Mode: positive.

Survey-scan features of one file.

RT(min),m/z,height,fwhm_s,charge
14.97,503.436,3.7e1,9,-
14.97,565.540,3.6e1,4,-
14.97,608.621,3.5e1,4,-
14.97,511.392,3.3e1,7,-
14.97,425.378,3.1e1,4,-
14.98,490.443,7.1e1,8,-
14.98,470.467,5.6e1,12,-
14.98,465.409,5.2e1,10,-
14.98,554.571,3.9e1,5,-
14.98,494.809,3.8e1,5,-
14.98,554.449,3.6e1,4,-
14.98,562.535,5.5e1,4,-
14.98,445.330,5.0e1,10,-
14.98,453.785,4.2e1,6,-
14.98,703.545,3.9e1,5,-
14.98,391.285,3.3e1,4,-
14.99,658.518,9.5e1,15,-
14.99,542.439,6.2e1,9,-
14.99,571.461,5.1e1,6,-
14.99,703.554,3.3e1,5,-
15.00,529.434,7.0e1,10,-
15.00,464.417,6.9e1,3,-
15.00,481.452,6.1e1,8,-
15.00,469.448,5.0e1,4,-
15.00,513.422,4.6e1,10,-
15.00,521.481,4.4e1,6,-
15.00,435.368,3.5e1,7,-
15.00,624.637,3.5e1,3,-
15.00,399.315,3.5e1,4,-
15.00,409.353,3.3e1,8,-
15.01,498.403,7.8e1,11,-
15.01,518.473,7.5e1,6,-
15.01,616.479,4.4e1,4,-
15.01,604.585,4.1e1,4,-
15.01,660.510,3.7e1,5,-
15.01,451.401,3.6e1,5,-
15.02,507.480,5.2e1,6,-
15.02,514.441,4.0e1,7,-
15.02,790.588,3.9e1,5,-
15.02,428.425,3.8e1,6,-
15.02,517.446,3.7e1,6,-
15.02,568.581,3.6e1,4,-
15.02,577.542,3.2e1,4,-
15.03,530.466,8.8e1,10,-
15.03,572.447,7.4e1,8,-
15.03,380.331,5.1e1,8,-
15.03,442.433,4.6e1,10,-
15.03,485.392,5.5e1,4,-
15.03,608.603,5.1e1,3,-
15.04,241.885,9.6e1,57,-
15.04,504.455,8.7e1,20,-
15.04,534.496,7.4e1,11,-
15.04,516.453,6.6e1,6,-
15.04,464.423,6.4e1,3,-
15.04,540.449,6.4e1,20,-
15.04,476.423,6.1e1,14,-
15.04,578.564,6.0e1,13,-
15.04,494.804,5.3e1,4,-
15.04,505.460,4.9e1,4,-
15.04,421.355,4.7e1,18,-
15.04,379.306,4.4e1,10,-
15.04,117.964,4.1e1,13,-
15.04,474.407,3.9e1,9,-
15.05,438.386,9.3e1,10,-
15.05,243.887,8.9e1,41,-
15.05,158.965,6.6e1,7,-
15.05,149.952,5.6e1,29,-
15.05,313.905,5.6e1,5,-
15.05,450.407,5.2e1,8,-
15.05,422.371,5.2e1,15,-
15.05,491.443,5.1e1,4,-
15.05,300.896,4.2e1,10,-
15.05,146.980,4.1e1,3,-
15.05,394.352,4.0e1,6,-
15.05,646.638,3.7e1,3,-
15.05,567.554,3.7e1,5,-
15.05,172.958,3.4e1,8,-
15.05,510.400,3.2e1,2,-
15.06,524.510,6.2e1,12,-
15.06,610.627,3.8e1,3,-
15.07,452.413,1.1e2,5,-
15.07,424.368,8.2e1,7,-
15.07,479.432,5.8e1,4,-
15.07,174.960,5.1e1,16,-
15.07,149.025,4.4e1,73,-
15.07,533.491,4.2e1,4,-
15.07,435.365,4.0e1,6,-
15.08,493.455,5.7e1,13,-
15.08,616.590,5.0e1,15,-
15.08,590.563,5.0e1,3,-
15.08,426.408,4.4e1,4,-
15.08,630.582,3.8e1,4,-
15.08,662.654,3.1e1,4,-
15.08,609.614,3.0e1,6,-
15.09,510.497,8.3e1,10,-
15.09,572.438,6.1e1,8,-
15.09,650.657,4.1e1,3,-
15.09,501.415,3.5e1,4,-
15.09,159.971,3.5e1,6,-
15.09,336.305,3.4e1,10,-
15.09,540.552,5.3e1,3,-
15.09,571.460,4.9e1,5,-
15.09,354.932,3.8e1,11,-
15.10,478.438,1.0e2,58,-
15.10,532.486,8.9e1,8,-
15.10,556.452,7.5e1,8,-
15.10,540.440,7.2e1,7,1
15.10,566.564,7.1e1,21,-
15.10,576.543,6.6e1,6,-
15.10,484.491,5.9e1,4,-
15.10,453.410,5.3e1,11,-
15.10,498.503,4.8e1,5,-
15.10,618.597,4.8e1,3,-
15.10,439.397,4.7e1,14,-
15.10,515.428,3.9e1,5,-
15.10,302.901,3.2e1,7,-
15.10,397.346,3.2e1,6,-
15.10,282.908,3.1e1,6,-
15.11,620.612,6.4e1,16,-
15.11,580.581,6.0e1,3,-
15.11,479.444,5.9e1,3,-
15.11,624.634,4.6e1,4,-
15.11,554.436,4.6e1,5,-
15.11,616.464,3.7e1,11,-
15.11,730.543,3.3e1,6,-
15.12,614.484,1.1e2,9,-
15.12,485.382,4.7e1,3,-
15.13,658.516,9.3e1,13,1
15.13,462.403,6.0e1,33,-
15.13,509.489,5.8e1,4,-
15.13,423.345,5.5e1,9,-
15.13,341.926,4.8e1,5,-
15.13,453.786,4.6e1,4,-
15.13,156.993,4.5e1,20,-
15.13,582.596,4.3e1,14,-
15.13,489.420,3.9e1,12,-
15.13,443.324,3.7e1,5,-
15.13,573.440,3.6e1,3,-
15.13,461.379,3.3e1,11,-
15.14,532.478,9.2e1,2,-
15.14,481.457,6.2e1,7,-
15.14,503.428,5.1e1,4,-
15.14,703.543,4.5e1,7,-
15.14,284.911,7.5e1,25,-
15.14,494.810,6.2e1,7,-
15.14,540.544,5.4e1,2,1
15.14,549.526,5.2e1,3,-
15.14,513.425,5.0e1,5,-
15.14,527.429,4.4e1,5,-
15.14,433.346,3.8e1,16,-
15.14,553.553,3.4e1,3,-
15.14,429.327,3.4e1,3,-
15.14,848.636,3.3e1,5,-
15.14,717.557,3.3e1,4,-
15.15,502.442,6.1e1,6,-
15.15,475.405,5.9e1,8,-
15.15,379.310,5.6e1,5,-
15.15,572.531,4.6e1,6,-
15.15,648.643,4.1e1,8,-
15.15,137.967,3.5e1,12,-
15.15,435.373,3.5e1,4,-
15.16,490.436,8.3e1,23,-
15.16,560.526,6.9e1,4,-
15.16,558.498,6.2e1,5,-
15.16,746.568,6.2e1,48,-
15.16,537.512,4.9e1,6,-
15.16,610.616,4.8e1,4,-
15.16,644.623,3.5e1,8,-
15.16,140.960,3.4e1,19,-
15.16,455.441,3.3e1,4,-
15.17,512.413,7.3e1,5,-
15.17,498.403,7.2e1,10,1
15.17,142.994,6.6e1,8,-
15.17,630.596,4.9e1,5,-
15.17,563.539,4.1e1,3,-
15.17,567.564,3.8e1,6,-
15.17,591.562,3.5e1,6,-
15.17,485.496,3.3e1,7,-
15.18,438.392,8.1e1,8,-
15.18,524.516,7.6e1,6,-
15.18,571.472,6.0e1,2,-
15.18,453.782,5.2e1,6,-
15.18,394.341,5.1e1,3,-
15.18,487.368,4.8e1,5,-
15.18,547.494,4.6e1,5,-
15.18,463.400,4.5e1,15,-
15.18,224.991,3.9e1,10,-
15.19,598.483,6.1e1,5,-
15.19,479.442,5.5e1,4,-
15.19,450.401,5.3e1,13,-
15.19,510.404,5.0e1,8,-
15.19,409.357,3.8e1,5,-
15.19,151.952,3.6e1,28,-
15.19,397.338,3.3e1,5,-
15.19,688.518,3.1e1,5,-
15.20,518.470,9.5e1,12,-
15.20,580.563,7.1e1,5,-
15.20,165.992,6.6e1,21,-
15.20,469.455,5.5e1,7,-
15.20,436.386,5.3e1,7,-
